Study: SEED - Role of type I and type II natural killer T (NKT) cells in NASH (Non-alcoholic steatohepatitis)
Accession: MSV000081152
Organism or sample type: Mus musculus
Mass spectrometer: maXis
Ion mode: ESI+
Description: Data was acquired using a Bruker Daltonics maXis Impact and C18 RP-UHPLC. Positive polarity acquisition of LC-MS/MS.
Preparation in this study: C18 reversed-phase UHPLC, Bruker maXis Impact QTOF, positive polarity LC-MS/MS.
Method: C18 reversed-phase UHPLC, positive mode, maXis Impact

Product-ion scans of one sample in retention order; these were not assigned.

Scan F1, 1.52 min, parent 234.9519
74.0619 <73>; 168.9219 <54>; 194.9511 <70>; 198.9328 <152>; 216.9409 <177>; 234.9521 <1000>

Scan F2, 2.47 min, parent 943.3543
168.0660 <128>; 171.0653 <1000>; 172.0678 <174>; 189.0757 <622>; 204.0859 <330>; 270.0742 <957>; 271.0782 <115>; 392.1572 <451>;
416.0930 <237>; 422.1409 <689>; 522.2155 <278>; 625.2220 <242>; 813.2961 <220>; 943.3525 <141>

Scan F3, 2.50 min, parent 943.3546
171.0652 <848>; 189.0761 <507>; 204.0867 <377>; 270.0742 <1000>; 319.1380 <122>; 392.1564 <554>; 416.0975 <224>; 422.1425 <771>;
423.1442 <137>; 473.1562 <94>; 522.2205 <256>; 625.2215 <216>; 813.2929 <250>; 943.3508 <122>

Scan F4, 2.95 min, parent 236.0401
116.0502 <112>; 133.0499 <57>; 134.0610 <127>; 144.0459 <204>; 146.0607 <80>; 148.0400 <51>; 162.0556 <1000>; 163.0587 <120>;
192.0319 <46>; 202.0205 <58>; 210.0442 <186>; 217.9928 <46>; 220.0290 <134>; 228.0552 <150>

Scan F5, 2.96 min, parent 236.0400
84.0780 <67>; 116.0508 <109>; 120.0817 <64>; 134.0603 <177>; 144.0444 <196>; 162.0552 <1000>; 163.0564 <97>; 179.1182 <60>;
192.0333 <108>; 202.0166 <70>; 210.0443 <135>; 218.0157 <82>; 220.0283 <130>; 228.0547 <92>

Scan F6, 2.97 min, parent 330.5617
162.0553 <1000>; 163.0589 <90>; 187.1452 <98>; 190.0515 <100>; 202.0204 <94>; 210.0458 <92>; 220.0279 <95>; 228.0556 <88>;
238.0398 <211>; 246.0095 <95>; 254.0350 <94>; 256.0499 <175>; 264.0183 <182>; 282.0292 <599>

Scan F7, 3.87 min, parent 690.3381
86.0951 <77>; 120.0799 <84>; 183.1495 <80>; 213.1233 <1000>; 214.1252 <213>; 215.1348 <72>; 303.1733 <73>; 329.1146 <113>;
343.1561 <81>; 347.1291 <73>; 424.1938 <82>; 442.1999 <95>; 460.2080 <87>; 589.3058 <90>

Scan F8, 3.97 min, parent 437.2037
84.0792 <120>; 116.0712 <63>; 120.0794 <65>; 121.0665 <67>; 130.0863 <69>; 137.0607 <108>; 179.0780 <78>; 180.1030 <95>;
221.1287 <70>; 375.1677 <58>; 434.2426 <105>; 435.1866 <62>; 435.2413 <99>; 437.2069 <1000>

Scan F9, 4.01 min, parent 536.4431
110.0700 <92>; 120.0817 <136>; 136.0767 <123>; 156.0775 <85>; 180.1021 <101>; 184.0718 <94>; 185.1642 <79>; 208.0965 <163>;
387.0793 <135>; 448.3438 <115>; 517.2891 <66>; 519.4186 <121>; 534.2774 <239>; 536.4408 <1000>

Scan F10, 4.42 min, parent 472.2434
110.0733 <45>; 120.0792 <42>; 124.0771 <46>; 168.0654 <92>; 180.1026 <1000>; 181.1046 <98>; 187.1488 <48>; 303.1695 <118>;
347.1591 <222>; 348.1635 <62>; 351.1878 <40>; 469.3060 <48>; 470.3048 <47>; 472.2467 <38>

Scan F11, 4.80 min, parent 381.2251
131.0826 <51>; 202.1243 <88>; 231.0430 <54>; 255.1407 <50>; 295.1257 <52>; 337.0756 <99>; 346.2767 <63>; 355.0909 <82>;
379.2019 <81>; 379.2448 <112>; 381.2277 <1000>

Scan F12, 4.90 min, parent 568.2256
393.2100 <107>; 411.2208 <394>; 412.2244 <104>; 429.2320 <376>; 430.2354 <108>; 447.2425 <440>; 448.2452 <124>; 465.2535 <186>;
509.1880 <202>; 527.1989 <1000>; 528.2017 <291>; 529.2007 <90>; 545.2089 <471>; 546.2111 <125>

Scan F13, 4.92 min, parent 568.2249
393.2097 <96>; 411.2209 <394>; 412.2250 <103>; 429.2318 <367>; 430.2353 <120>; 447.2421 <472>; 448.2438 <107>; 465.2513 <165>;
509.1867 <199>; 527.1988 <1000>; 528.2018 <281>; 529.1999 <98>; 545.2098 <518>; 546.2122 <137>

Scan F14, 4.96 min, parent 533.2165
142.9389 <1000>; 355.2626 <73>; 413.2669 <140>; 415.2428 <105>; 417.2393 <224>; 418.2426 <67>; 433.2496 <51>; 435.2489 <178>;
436.2525 <52>; 483.2598 <49>; 530.3467 <70>; 531.2000 <42>; 531.3561 <69>; 533.2177 <211>

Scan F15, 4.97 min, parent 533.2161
142.9389 <1000>; 144.9358 <43>; 160.9504 <45>; 355.2611 <65>; 413.2673 <113>; 415.2418 <108>; 417.2392 <209>; 418.2434 <92>;
435.2504 <199>; 436.2514 <76>; 483.2621 <51>; 530.3498 <58>; 531.3579 <67>; 533.2155 <185>

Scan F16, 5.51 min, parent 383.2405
72.0796 <44>; 105.0734 <46>; 135.0802 <48>; 135.1182 <47>; 151.0756 <51>; 163.0741 <98>; 275.2021 <58>; 346.2741 <142>;
350.3071 <307>; 351.3061 <59>; 363.3026 <79>; 367.3341 <117>; 368.3307 <43>; 383.2410 <1000>

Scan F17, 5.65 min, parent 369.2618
145.1018 <65>; 367.2484 <217>; 369.2612 <1000>

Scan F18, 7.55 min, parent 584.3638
357.2489 <40>; 357.7473 <22>; 495.2864 <23>; 531.2958 <46>; 533.3495 <21>; 543.3369 <78>; 559.2943 <57>; 560.2972 <39>;
561.3483 <1000>; 562.3521 <345>; 563.3523 <83>; 579.3559 <396>; 580.3618 <148>; 581.3686 <32>

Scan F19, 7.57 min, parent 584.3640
279.2311 <51>; 357.2514 <34>; 513.2893 <40>; 531.2968 <94>; 543.3371 <47>; 544.3412 <37>; 549.3085 <62>; 559.2972 <67>;
561.3481 <1000>; 562.3497 <398>; 563.3513 <53>; 579.3568 <405>; 580.3605 <144>; 581.3583 <47>

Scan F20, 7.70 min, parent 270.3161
71.0856 <112>; 85.1000 <52>; 270.3177 <1000>

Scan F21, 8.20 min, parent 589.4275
587.5612 <42>; 589.4309 <1000>

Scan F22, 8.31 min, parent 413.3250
95.0855 <78>; 109.1024 <99>; 119.0858 <75>; 121.1010 <75>; 123.1158 <101>; 133.1007 <71>; 135.1171 <124>; 161.1344 <77>;
163.1473 <93>; 175.1510 <120>; 191.1806 <83>; 203.1801 <119>; 215.1772 <84>; 413.3239 <1000>

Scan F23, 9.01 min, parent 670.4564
667.4281 <59>; 670.4593 <1000>

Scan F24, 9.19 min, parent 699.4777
117.0917 <76>; 184.0747 <70>; 389.2564 <79>; 699.4785 <1000>

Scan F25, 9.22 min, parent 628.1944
223.0634 <530>; 224.0648 <128>; 225.0448 <284>; 281.0527 <107>; 285.0102 <398>; 297.0843 <92>; 299.0613 <532>; 300.0618 <147>;
355.0709 <1000>; 356.0716 <366>; 357.0700 <208>; 359.0289 <282>; 371.1019 <231>; 429.0904 <104>

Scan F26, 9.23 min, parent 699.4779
90.9797 <40>; 117.0914 <48>; 230.1413 <54>; 389.2620 <39>; 699.4791 <1000>

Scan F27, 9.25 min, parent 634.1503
158.9643 <67>; 223.0610 <154>; 225.0616 <167>; 226.9499 <133>; 300.0604 <184>; 301.0661 <91>; 355.0715 <106>; 356.0695 <204>;
357.0692 <236>; 358.0707 <218>; 359.0654 <68>; 631.4182 <79>; 634.1527 <1000>

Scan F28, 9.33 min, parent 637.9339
87.0450 <1000>; 226.9558 <249>; 617.4007 <330>; 617.9133 <308>; 635.1424 <511>; 636.1382 <424>

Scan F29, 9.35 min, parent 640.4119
87.0452 <61>; 390.8539 <50>; 617.3990 <50>; 640.4089 <1000>

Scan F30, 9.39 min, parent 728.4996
117.0889 <37>; 175.1342 <39>; 389.2569 <41>; 505.3365 <30>; 679.4604 <30>; 728.5000 <1000>

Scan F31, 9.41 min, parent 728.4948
117.0916 <46>; 157.1038 <47>; 157.1250 <33>; 175.1317 <41>; 186.1261 <36>; 233.1739 <38>; 331.2029 <30>; 389.2574 <40>;
505.3405 <28>; 563.3756 <42>; 728.5001 <1000>

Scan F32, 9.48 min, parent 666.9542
87.0448 <1000>; 646.4248 <315>; 663.4435 <197>; 664.0958 <200>; 664.4312 <233>

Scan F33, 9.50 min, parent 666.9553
87.0432 <1000>; 203.1325 <287>; 261.1723 <233>; 617.9081 <236>; 646.4193 <324>; 664.4497 <267>

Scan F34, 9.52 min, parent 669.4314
87.0443 <142>; 646.4358 <43>; 669.4318 <1000>

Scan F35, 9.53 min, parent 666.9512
87.0437 <1000>; 203.1304 <213>; 646.4257 <174>

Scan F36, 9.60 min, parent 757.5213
87.0452 <31>; 117.0912 <53>; 175.1332 <78>; 186.1242 <43>; 233.1764 <34>; 389.2538 <35>; 505.3349 <52>; 563.3733 <69>;
621.4154 <36>; 679.4630 <28>; 757.5214 <1000>

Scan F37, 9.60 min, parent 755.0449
99.0803 <369>; 115.0753 <322>; 117.0910 <1000>; 157.1220 <485>; 175.1285 <329>; 447.2956 <569>; 505.3348 <451>; 621.4141 <403>;
679.4597 <319>; 737.5022 <309>

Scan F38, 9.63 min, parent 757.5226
117.0894 <45>; 157.1040 <35>; 175.1343 <34>; 186.1239 <34>; 233.1766 <37>; 389.2525 <50>; 429.2983 <18>; 447.2946 <60>;
505.3303 <21>; 563.3824 <55>; 621.4251 <21>; 679.4688 <27>; 680.4677 <22>; 757.5226 <1000>

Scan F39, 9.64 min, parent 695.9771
87.0430 <1000>; 203.1292 <291>; 675.4504 <329>; 693.4559 <369>

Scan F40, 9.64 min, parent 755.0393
117.0898 <714>; 157.1241 <302>; 175.1346 <1000>; 186.1280 <379>; 215.1468 <386>; 233.1732 <582>; 331.2086 <302>; 389.2510 <701>;
447.2912 <515>; 505.3388 <659>; 563.3726 <460>; 564.3890 <437>; 621.4229 <305>; 737.5063 <328>

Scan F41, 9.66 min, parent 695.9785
87.0445 <1000>; 117.0934 <455>; 203.1319 <224>; 675.4450 <388>

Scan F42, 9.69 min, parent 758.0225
117.0903 <64>; 157.1017 <50>; 175.1342 <47>; 186.1242 <48>; 389.2534 <78>; 447.2904 <63>; 505.3393 <41>; 679.4593 <55>;
755.1814 <45>; 756.5101 <248>; 758.0241 <1000>

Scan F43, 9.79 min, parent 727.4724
87.0447 <173>; 203.1259 <37>; 341.1986 <31>; 704.4603 <32>; 704.9891 <33>; 705.4688 <30>; 724.8186 <90>; 725.1486 <103>;
725.5041 <68>; 725.8345 <84>; 727.4730 <1000>

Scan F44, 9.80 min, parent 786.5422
117.0895 <51>; 175.1366 <96>; 186.1264 <57>; 233.1757 <58>; 273.1901 <32>; 389.2528 <80>; 447.2941 <45>; 505.3401 <41>;
563.3764 <40>; 783.5481 <53>; 783.8757 <71>; 784.2059 <36>; 784.5331 <34>; 786.5412 <1000>

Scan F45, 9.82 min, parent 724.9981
87.0442 <1000>; 117.0890 <302>; 200.1224 <231>; 203.1281 <213>; 319.2107 <239>; 704.4700 <231>; 709.4774 <153>

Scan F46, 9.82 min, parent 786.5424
117.0914 <48>; 175.1333 <58>; 186.1242 <43>; 233.1767 <27>; 389.2511 <53>; 447.2918 <49>; 505.3383 <39>; 563.3804 <27>;
621.4233 <46>; 679.4689 <42>; 783.5387 <33>; 783.8723 <80>; 784.2094 <82>; 786.5411 <1000>

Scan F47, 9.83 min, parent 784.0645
117.0920 <700>; 157.1057 <252>; 157.1245 <353>; 175.1341 <853>; 186.1264 <363>; 233.1788 <310>; 389.2527 <879>; 447.2915 <859>;
505.3349 <480>; 540.8035 <255>; 563.3776 <1000>; 621.4189 <618>; 679.4626 <484>; 737.5265 <562>

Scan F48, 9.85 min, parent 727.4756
87.0443 <134>; 200.1237 <27>; 704.9777 <41>; 724.8281 <49>; 725.1478 <80>; 725.4954 <178>; 725.8302 <73>; 727.4730 <1000>

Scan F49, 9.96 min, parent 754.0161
87.0436 <1000>; 203.1294 <305>

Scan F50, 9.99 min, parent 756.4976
87.0444 <172>; 117.0901 <28>; 200.1246 <47>; 203.1266 <48>; 319.2135 <39>; 417.2473 <34>; 733.5040 <26>; 733.9884 <25>;
756.4944 <1000>

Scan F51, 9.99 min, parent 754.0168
87.0452 <1000>; 115.0749 <192>; 117.0883 <251>; 200.1201 <179>; 203.1294 <277>; 229.1440 <330>; 261.1696 <385>; 359.2008 <192>;
733.4967 <436>; 751.8364 <166>

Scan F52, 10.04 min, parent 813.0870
117.0919 <792>; 157.1050 <359>; 157.1189 <409>; 175.1324 <1000>; 186.1245 <828>; 233.1758 <555>; 389.2540 <761>; 447.2930 <737>;
505.3334 <895>; 563.3789 <928>; 621.4212 <493>; 679.4639 <620>; 737.5022 <713>; 795.5448 <402>

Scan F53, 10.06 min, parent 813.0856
99.0796 <527>; 117.0908 <846>; 157.1056 <542>; 157.1205 <516>; 175.1346 <752>; 186.1242 <594>; 233.1758 <876>; 389.2547 <803>;
447.2953 <911>; 505.3386 <631>; 563.3757 <913>; 621.4164 <1000>; 679.4565 <708>; 795.5385 <470>

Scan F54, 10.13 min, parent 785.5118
87.0444 <257>; 175.1335 <28>; 203.1293 <39>; 261.1699 <55>; 475.2927 <28>; 763.0217 <38>; 783.1957 <37>; 783.5397 <87>;
783.8801 <70>; 785.5153 <1000>

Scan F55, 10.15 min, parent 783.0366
87.0441 <1000>; 145.0847 <99>; 175.1361 <117>; 200.1246 <184>; 203.1276 <258>; 261.1704 <119>; 438.2898 <88>; 737.5079 <88>;
762.5166 <111>

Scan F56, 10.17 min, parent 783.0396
87.0445 <1000>; 99.0802 <188>; 117.0905 <247>; 200.1209 <115>; 203.1286 <365>; 233.1742 <140>; 261.1679 <113>; 355.0774 <126>;
725.8412 <119>; 762.5007 <177>; 763.0057 <146>; 763.5119 <153>; 780.5201 <116>; 781.1938 <336>

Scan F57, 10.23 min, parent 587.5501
585.4106 <22>; 587.5511 <1000>

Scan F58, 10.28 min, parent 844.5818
117.0900 <68>; 157.1041 <33>; 157.1214 <43>; 175.1319 <49>; 186.1239 <45>; 215.1468 <33>; 389.2524 <42>; 447.2957 <67>;
505.3359 <59>; 563.3776 <62>; 621.4139 <59>; 679.4576 <68>; 737.5038 <59>; 844.5839 <1000>

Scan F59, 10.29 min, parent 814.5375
87.0431 <120>; 145.0860 <38>; 200.1228 <30>; 203.1266 <51>; 341.1945 <43>; 812.0555 <31>; 814.5371 <1000>

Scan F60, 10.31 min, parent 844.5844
117.0926 <79>; 157.1036 <43>; 175.1340 <35>; 186.1258 <52>; 389.2530 <44>; 447.2936 <68>; 505.3358 <70>; 563.3769 <51>;
621.4187 <75>; 622.4227 <29>; 679.4602 <63>; 737.4991 <56>; 795.5473 <33>; 844.5841 <1000>

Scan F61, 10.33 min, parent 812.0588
87.0434 <1000>; 117.0887 <136>; 175.1351 <139>; 203.1295 <409>; 204.1300 <141>; 229.1421 <155>; 261.1697 <201>; 341.2003 <124>;
791.5365 <223>

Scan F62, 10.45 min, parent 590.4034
81.0315 <29>; 175.1348 <27>; 216.9211 <38>; 344.8179 <25>; 351.2215 <25>; 389.2496 <26>; 409.2696 <33>; 447.2891 <32>;
505.3317 <34>; 587.5489 <1000>; 588.3854 <55>; 588.5530 <380>; 588.8857 <36>; 590.4034 <736>

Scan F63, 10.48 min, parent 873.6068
99.0825 <41>; 117.0918 <76>; 157.1039 <43>; 186.1243 <68>; 233.1743 <36>; 389.2498 <58>; 447.2941 <57>; 505.3374 <48>;
563.3806 <61>; 621.4191 <56>; 679.4644 <60>; 737.5063 <48>; 795.5383 <61>; 873.6027 <1000>

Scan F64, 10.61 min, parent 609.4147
80.9499 <62>; 505.3469 <63>; 609.4136 <1000>

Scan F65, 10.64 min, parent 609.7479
158.9645 <33>; 226.9502 <29>; 380.2433 <47>; 380.7505 <26>; 389.2516 <58>; 409.2755 <31>; 438.2992 <26>; 447.2865 <36>;
448.2978 <28>; 467.3132 <61>; 467.8104 <28>; 505.3331 <50>; 563.3823 <47>; 609.7496 <1000>

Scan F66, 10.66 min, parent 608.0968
117.0913 <387>; 175.1317 <527>; 186.1242 <877>; 313.1978 <390>; 331.2168 <483>; 380.2532 <709>; 389.2520 <1000>; 409.2800 <339>;
438.2892 <548>; 447.2914 <884>; 496.3282 <445>; 505.3327 <966>; 563.3773 <915>; 605.3731 <449>

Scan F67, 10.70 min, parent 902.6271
117.0920 <33>; 157.1236 <64>; 175.1335 <39>; 186.1237 <45>; 313.2010 <36>; 389.2534 <54>; 447.2875 <61>; 505.3372 <71>;
563.3807 <81>; 621.4163 <80>; 622.4171 <31>; 679.4589 <76>; 737.5079 <48>; 902.6262 <1000>

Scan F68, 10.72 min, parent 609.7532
99.0817 <20>; 313.2009 <22>; 331.2146 <27>; 380.2479 <39>; 389.2518 <48>; 409.2661 <25>; 438.2929 <34>; 438.7907 <23>;
447.2915 <41>; 467.3124 <28>; 505.3361 <51>; 525.3552 <25>; 563.3817 <33>; 609.7494 <1000>

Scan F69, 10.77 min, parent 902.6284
117.0920 <52>; 157.1212 <39>; 175.1336 <38>; 186.1227 <40>; 233.1756 <32>; 389.2538 <31>; 447.2901 <47>; 505.3354 <41>;
563.3823 <56>; 621.4201 <66>; 679.4576 <63>; 737.5005 <48>; 795.5439 <37>; 902.6249 <1000>

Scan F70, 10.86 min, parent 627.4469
81.0292 <247>; 90.9756 <327>; 158.9638 <637>; 226.9526 <1000>; 233.1694 <283>; 389.2492 <567>; 438.7906 <366>; 445.2701 <253>;
447.2965 <410>; 467.3126 <242>; 505.3365 <338>; 563.3692 <446>; 621.4208 <513>; 624.4432 <356>

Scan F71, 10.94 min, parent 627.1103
117.0902 <557>; 186.1254 <453>; 216.9230 <428>; 226.9532 <678>; 380.2467 <659>; 389.2533 <1000>; 409.2721 <726>; 438.2897 <492>;
447.2920 <902>; 467.3108 <549>; 496.3277 <455>; 505.3359 <860>; 563.3753 <904>; 621.4194 <939>

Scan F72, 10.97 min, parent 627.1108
117.0913 <379>; 158.9646 <351>; 313.1992 <363>; 331.2072 <334>; 380.2465 <386>; 389.2524 <645>; 409.2667 <455>; 438.2874 <489>;
447.2922 <1000>; 467.3116 <381>; 496.8323 <379>; 505.3362 <767>; 563.3770 <696>; 621.4183 <559>

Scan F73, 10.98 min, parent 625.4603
117.0916 <161>; 226.9522 <166>; 380.2461 <193>; 389.2525 <291>; 409.2661 <173>; 438.2911 <226>; 447.2946 <479>; 467.3088 <202>;
505.3324 <294>; 540.0061 <147>; 563.3735 <171>; 621.4172 <218>; 622.0291 <1000>; 623.0345 <192>

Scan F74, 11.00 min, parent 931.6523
157.1017 <54>; 175.1306 <57>; 186.1225 <47>; 226.9525 <60>; 447.2910 <70>; 505.3296 <53>; 563.3754 <56>; 621.4239 <49>;
679.4623 <54>; 737.4934 <49>; 795.5415 <57>; 796.5342 <42>; 853.5889 <44>; 931.6458 <1000>

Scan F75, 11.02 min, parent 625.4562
117.0920 <142>; 389.2521 <345>; 409.2685 <280>; 438.2902 <294>; 438.7912 <127>; 447.2921 <392>; 467.3109 <128>; 496.8307 <140>;
505.3322 <378>; 563.3756 <301>; 621.4179 <436>; 622.0300 <1000>; 622.4155 <166>; 623.0280 <260>

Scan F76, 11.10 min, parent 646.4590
117.0918 <788>; 158.9671 <705>; 226.9513 <788>; 351.2284 <493>; 389.2452 <596>; 409.2636 <483>; 438.2784 <566>; 447.2933 <695>;
467.3082 <537>; 487.3242 <630>; 505.3335 <892>; 563.3784 <557>; 621.4149 <1000>; 629.0919 <488>

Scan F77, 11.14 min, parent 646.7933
117.0916 <610>; 158.9639 <447>; 175.1342 <605>; 380.2489 <541>; 389.2566 <615>; 409.2704 <553>; 409.7682 <444>; 438.2948 <479>;
447.2935 <663>; 467.3112 <948>; 505.3388 <1000>; 525.3526 <419>; 563.3817 <640>; 621.4310 <590>

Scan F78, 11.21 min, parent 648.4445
117.0902 <33>; 175.1333 <27>; 186.1252 <22>; 380.2461 <32>; 389.2507 <35>; 409.2684 <33>; 438.2913 <41>; 447.2925 <55>;
467.3116 <44>; 496.3340 <25>; 505.3327 <40>; 563.3783 <32>; 621.4193 <51>; 648.4437 <1000>

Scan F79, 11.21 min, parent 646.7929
117.0915 <638>; 175.1347 <458>; 380.2475 <359>; 380.7466 <422>; 389.2526 <830>; 409.2676 <620>; 438.2929 <701>; 447.2936 <997>;
467.3099 <636>; 467.8112 <428>; 496.3348 <352>; 505.3345 <1000>; 563.3755 <580>; 621.4197 <903>

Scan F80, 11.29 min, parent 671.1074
158.9659 <57>; 162.9992 <61>; 226.9541 <80>; 352.8343 <47>; 648.1109 <753>; 648.4423 <1000>; 648.7752 <443>; 649.1125 <244>;
649.4545 <117>; 667.4395 <62>; 667.4747 <77>; 667.7858 <134>; 668.1205 <102>; 669.4280 <213>

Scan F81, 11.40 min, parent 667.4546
90.9762 <40>; 117.0905 <50>; 158.9651 <99>; 226.9529 <129>; 380.2476 <38>; 389.2537 <49>; 447.2940 <82>; 467.3161 <39>;
505.3319 <56>; 563.3781 <41>; 648.1107 <135>; 648.4380 <98>; 648.7794 <73>; 667.4551 <1000>

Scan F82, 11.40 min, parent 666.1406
117.0905 <357>; 158.9652 <495>; 226.9528 <1000>; 380.2509 <327>; 389.2495 <501>; 409.2672 <357>; 438.2892 <558>; 447.2939 <597>;
467.3108 <711>; 505.3332 <451>; 621.4069 <312>; 648.1166 <408>; 648.4466 <316>; 663.4286 <346>

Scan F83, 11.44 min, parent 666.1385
117.0908 <482>; 158.9635 <375>; 226.9530 <1000>; 380.2458 <294>; 389.2554 <427>; 409.2661 <424>; 438.2899 <337>; 447.2938 <603>;
467.3104 <358>; 467.8114 <312>; 496.3292 <400>; 505.3336 <444>; 563.3802 <438>; 621.4213 <519>

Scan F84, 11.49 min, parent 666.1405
117.0908 <450>; 175.1340 <460>; 186.1242 <393>; 226.9511 <568>; 380.2465 <512>; 389.2568 <428>; 409.2695 <792>; 438.2890 <727>;
447.2953 <1000>; 467.3128 <598>; 496.3351 <443>; 505.3339 <699>; 563.3777 <708>; 621.4190 <656>

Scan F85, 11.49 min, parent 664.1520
117.0914 <773>; 226.9526 <552>; 351.2280 <759>; 380.2477 <625>; 389.2511 <989>; 409.2693 <999>; 438.2905 <999>; 447.2915 <1000>;
467.3113 <847>; 496.3344 <727>; 505.3339 <776>; 525.3536 <612>; 563.3773 <990>; 621.4169 <772>

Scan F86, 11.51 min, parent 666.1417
117.0918 <497>; 175.1337 <428>; 226.9523 <677>; 380.2413 <474>; 389.2524 <1000>; 409.2683 <611>; 438.2880 <876>; 438.7923 <488>;
447.2945 <926>; 467.3097 <729>; 496.3336 <636>; 505.3360 <602>; 563.3761 <768>; 621.4214 <884>

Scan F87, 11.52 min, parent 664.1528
117.0909 <717>; 380.2482 <543>; 389.2547 <724>; 409.2702 <568>; 409.7715 <429>; 438.2879 <860>; 438.7920 <559>; 447.2940 <947>;
467.3120 <619>; 467.8152 <597>; 496.3350 <523>; 505.3386 <926>; 563.3776 <662>; 621.4203 <1000>

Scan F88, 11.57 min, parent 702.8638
158.9640 <355>; 175.0350 <44>; 216.9221 <48>; 226.9526 <1000>; 227.9562 <90>; 294.9431 <88>; 362.9255 <201>; 430.9125 <47>;
699.4547 <73>; 699.9731 <67>

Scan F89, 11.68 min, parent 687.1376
87.0448 <61>; 226.9535 <69>; 389.2495 <53>; 409.2686 <83>; 438.2896 <50>; 438.7929 <61>; 467.3091 <51>; 667.4570 <527>;
667.7940 <427>; 668.1241 <256>; 668.4609 <125>; 679.4597 <55>; 685.4415 <232>; 687.1398 <1000>

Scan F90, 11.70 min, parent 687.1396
226.9535 <74>; 380.2492 <46>; 409.2734 <72>; 438.2878 <43>; 447.2892 <83>; 467.3112 <54>; 525.3573 <46>; 667.4565 <283>;
667.7919 <276>; 668.1246 <185>; 668.4609 <62>; 679.4691 <58>; 685.4359 <61>; 687.1378 <1000>

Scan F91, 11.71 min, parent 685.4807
87.0459 <307>; 175.1349 <314>; 226.9533 <422>; 389.2494 <309>; 409.2778 <407>; 438.2883 <490>; 447.2869 <284>; 467.3116 <366>;
467.8087 <296>; 496.3321 <350>; 505.3309 <294>; 667.4557 <1000>; 667.7950 <458>; 679.4674 <402>
